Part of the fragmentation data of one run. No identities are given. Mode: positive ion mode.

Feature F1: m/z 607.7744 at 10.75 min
605.421[0.88];604.422[0.68];603.367[0.30];563.388[0.46];525.337[0.30];506.351[0.32];505.337[0.65];448.304[0.34];447.303[0.49];438.306[0.34]
429.293[0.32];389.259[0.70];380.252[0.57];216.933[0.30];200.958[1.00];175.138[0.31];157.127[0.40];117.092[0.54]

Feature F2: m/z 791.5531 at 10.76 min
791.547[1.00];789.063[0.03];757.010[0.02];756.502[0.05];744.164[0.02];371.249[0.03];353.238[0.03];226.957[0.11];215.168[0.06];177.123[0.03]
158.968[0.03];157.124[0.21];115.076[0.03];99.083[0.05];87.046[0.05]

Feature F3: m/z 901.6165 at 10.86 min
901.618[1.00];899.975[0.02];899.646[0.09];899.138[0.07];399.253[0.02];362.939[0.03];319.220[0.02];261.176[0.02];233.182[0.02];226.956[0.05]
203.132[0.10];200.127[0.05];175.137[0.04];157.126[0.03];145.090[0.04];117.091[0.02];87.046[0.30];81.033[0.02]

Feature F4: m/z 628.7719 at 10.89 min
628.772[1.00];626.487[0.04];625.425[0.05];621.424[0.07];563.386[0.04];505.341[0.04];467.318[0.04];447.300[0.04];438.794[0.05];438.295[0.05]
409.276[0.06];389.262[0.08];371.246[0.05];226.958[0.11];218.926[0.05];175.134[0.04];158.966[0.10];117.092[0.04]

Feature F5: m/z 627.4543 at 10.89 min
625.499[0.20];625.411[0.24];621.420[0.25];505.350[0.21];487.340[0.16];467.312[0.15];447.304[0.21];438.295[0.18];389.258[0.21];380.254[0.29]
351.734[0.18];226.955[1.00];218.924[0.24];216.926[0.65];175.137[0.17];158.967[0.56];157.123[0.14];117.094[0.23]

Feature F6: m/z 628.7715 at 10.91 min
628.771[1.00];621.430[0.07];563.387[0.07];505.346[0.06];496.842[0.04];496.344[0.05];467.318[0.07];447.302[0.12];438.293[0.07];409.278[0.04]
389.258[0.06];380.252[0.05];331.220[0.05];226.957[0.13];216.925[0.04];158.968[0.06];117.091[0.04];90.978[0.04]

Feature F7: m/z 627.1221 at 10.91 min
625.490[0.24];625.420[0.34];624.042[0.15];621.427[0.34];563.387[0.29];505.343[0.43];503.325[0.15];467.319[0.33];447.301[0.35];438.296[0.18]
389.259[0.30];380.254[0.18];351.735[0.16];226.956[1.00];216.926[0.66];175.136[0.26];158.969[0.76];90.978[0.21]

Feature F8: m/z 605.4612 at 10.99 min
605.462[1.00];603.414[0.14];325.215[0.04];226.960[0.02];200.954[0.03];158.969[0.01];90.978[0.02];87.042[0.02]

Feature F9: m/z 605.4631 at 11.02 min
605.463[1.00];603.420[0.19];325.216[0.06];158.969[0.02]

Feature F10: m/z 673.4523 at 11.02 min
671.782[0.02];671.449[0.02];671.126[0.02];670.948[0.03];670.443[0.06];669.945[0.11];607.466[0.07];606.466[0.39];605.462[1.00];226.958[0.03]

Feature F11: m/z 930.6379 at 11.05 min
930.637[1.00];928.659[0.05];928.156[0.10];621.431[0.04];605.457[0.03];319.217[0.03];261.174[0.03];258.168[0.02];244.176[0.02];229.145[0.05]
226.954[0.04];216.931[0.03];203.131[0.10];200.126[0.08];157.124[0.03];145.089[0.07];99.081[0.03];87.046[0.21]

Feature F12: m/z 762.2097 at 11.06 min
745.197[0.16];423.274[0.13];420.889[0.13];352.906[0.18];226.956[0.74];216.926[0.36];203.132[0.39];200.123[0.40];158.969[0.19];157.127[0.23]
145.090[0.13];117.092[0.21];87.046[1.00];81.032[0.21]

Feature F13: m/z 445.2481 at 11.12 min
445.248[1.00];443.347[0.24];443.309[0.14];443.272[0.06];400.240[0.07];399.247[0.18];341.200[0.06];299.162[0.06];175.038[0.10];158.966[0.05]
107.970[0.08];90.980[0.11]

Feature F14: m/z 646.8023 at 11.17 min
621.422[1.00];563.382[0.82];554.380[0.45];505.339[0.80];496.337[0.50];467.318[0.82];447.301[0.98];438.297[0.73];409.272[0.62];389.257[0.89]
380.752[0.42];313.205[0.93];233.177[0.42];216.925[0.54];175.138[0.89];164.924[0.54];158.966[0.71];157.126[0.53]

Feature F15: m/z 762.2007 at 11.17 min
481.310[0.20];475.299[0.26];420.889[0.20];417.253[0.19];394.241[0.24];352.910[0.27];229.149[0.21];226.956[1.00];216.928[0.53];206.139[0.20]
203.132[0.46];200.127[0.44];175.138[0.34];158.965[0.26];157.127[0.26];145.088[0.19];117.093[0.39];87.046[0.87]

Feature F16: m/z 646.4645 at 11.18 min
621.420[0.43];563.391[0.64];505.341[0.64];496.341[0.73];467.317[0.50];447.297[1.00];390.265[0.36];389.261[0.64];380.251[0.48];351.234[0.44]
186.128[0.61];175.134[0.50];175.040[0.34];158.969[0.58];157.125[0.34];157.107[0.31];117.093[0.81];87.047[0.31]

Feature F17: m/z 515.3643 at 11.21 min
515.363[1.00];469.312[0.05];176.071[0.04];175.038[0.08];158.967[0.09];90.978[0.09]

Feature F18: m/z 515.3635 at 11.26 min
515.362[1.00];513.339[0.08];242.931[0.05];226.954[0.09];184.893[0.06];176.069[0.06];175.039[0.10];158.967[0.14];107.970[0.05];90.976[0.06]

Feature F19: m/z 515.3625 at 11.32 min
515.363[1.00];469.321[0.14];226.956[0.09];176.071[0.05];175.036[0.10];158.966[0.13];90.977[0.07]

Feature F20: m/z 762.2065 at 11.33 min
759.518[0.19];748.853[0.21];737.519[0.19];727.488[0.22];467.317[0.21];409.275[0.19];389.253[0.20];352.913[0.18];319.222[0.19];226.954[1.00]
216.928[0.57];203.136[0.34];200.125[0.25];186.129[0.22];158.965[0.24];145.089[0.18];90.979[0.17];87.044[0.67]

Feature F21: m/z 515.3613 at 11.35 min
515.362[1.00];469.323[0.12];226.954[0.11];175.038[0.08];172.988[0.05];158.967[0.21];128.956[0.05];107.969[0.06];90.977[0.12]

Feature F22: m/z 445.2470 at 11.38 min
445.246[1.00];443.343[0.21];443.299[0.14];400.242[0.10];399.243[0.22];341.199[0.09];199.076[0.05];175.038[0.06];158.965[0.05];107.969[0.09]
90.978[0.11]

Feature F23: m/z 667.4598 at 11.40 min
667.458[1.00];651.445[0.05];649.127[0.05];648.784[0.11];648.452[0.12];648.117[0.12];646.439[0.05];563.378[0.06];496.341[0.05];447.296[0.05]
438.295[0.07];409.270[0.07];394.986[0.05];226.956[0.53];158.967[0.33];90.979[0.06];87.045[0.18]

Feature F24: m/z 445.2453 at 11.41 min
445.247[1.00];443.343[0.17];443.308[0.18];399.243[0.21];175.038[0.20];158.965[0.10];107.965[0.06];90.981[0.08]

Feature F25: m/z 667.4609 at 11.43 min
667.459[1.00];651.439[0.06];648.456[0.07];621.427[0.07];447.298[0.09];438.283[0.05];389.254[0.05];380.253[0.06];313.203[0.04];255.162[0.04]
226.954[0.31];215.148[0.07];186.126[0.05];175.138[0.06];158.967[0.15];117.093[0.07];90.978[0.06];87.045[0.15]

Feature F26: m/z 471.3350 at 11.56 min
471.336[1.00];200.954[0.05];158.962[0.06];135.003[0.06];132.991[0.05]

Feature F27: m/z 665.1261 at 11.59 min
621.429[0.59];563.383[0.40];505.336[0.39];496.334[0.29];495.271[0.36];467.813[0.36];467.318[0.67];447.295[0.53];438.291[0.38];409.776[0.31]
409.271[0.35];389.256[0.77];380.253[0.30];226.954[1.00];175.139[0.40];158.967[0.54];117.093[0.43];87.045[0.60]

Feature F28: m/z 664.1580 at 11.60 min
621.422[0.62];563.380[0.85];505.344[0.54];495.276[0.62];467.313[0.40];447.294[1.00];438.796[0.34];438.290[0.53];409.774[0.37];409.271[0.69]
389.257[0.44];380.248[0.41];371.250[0.32];226.957[0.95];175.136[0.37];158.966[0.40];117.093[0.46];87.046[0.62]

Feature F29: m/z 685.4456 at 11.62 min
685.444[1.00];683.449[0.06];682.464[0.04];668.472[0.03];668.126[0.04];667.795[0.14];667.462[0.15];666.787[0.05];309.289[0.03];226.952[0.07]
177.112[0.03];158.967[0.05];133.091[0.05];87.046[0.04]

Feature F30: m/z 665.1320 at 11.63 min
663.455[0.37];621.423[0.60];563.385[0.69];505.338[0.58];496.335[0.41];495.271[0.44];467.317[0.53];447.297[0.72];438.293[0.68];409.271[0.52]
389.251[0.56];380.249[0.51];351.230[0.53];226.953[1.00];175.136[0.44];158.967[0.47];117.093[0.83];87.046[0.54]

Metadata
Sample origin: Mus musculus
Instrument: maXis
Preparation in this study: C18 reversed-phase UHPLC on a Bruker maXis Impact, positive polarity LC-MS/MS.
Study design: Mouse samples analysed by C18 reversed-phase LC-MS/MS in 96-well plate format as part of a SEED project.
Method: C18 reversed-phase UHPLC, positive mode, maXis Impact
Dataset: SEED - select analysis files
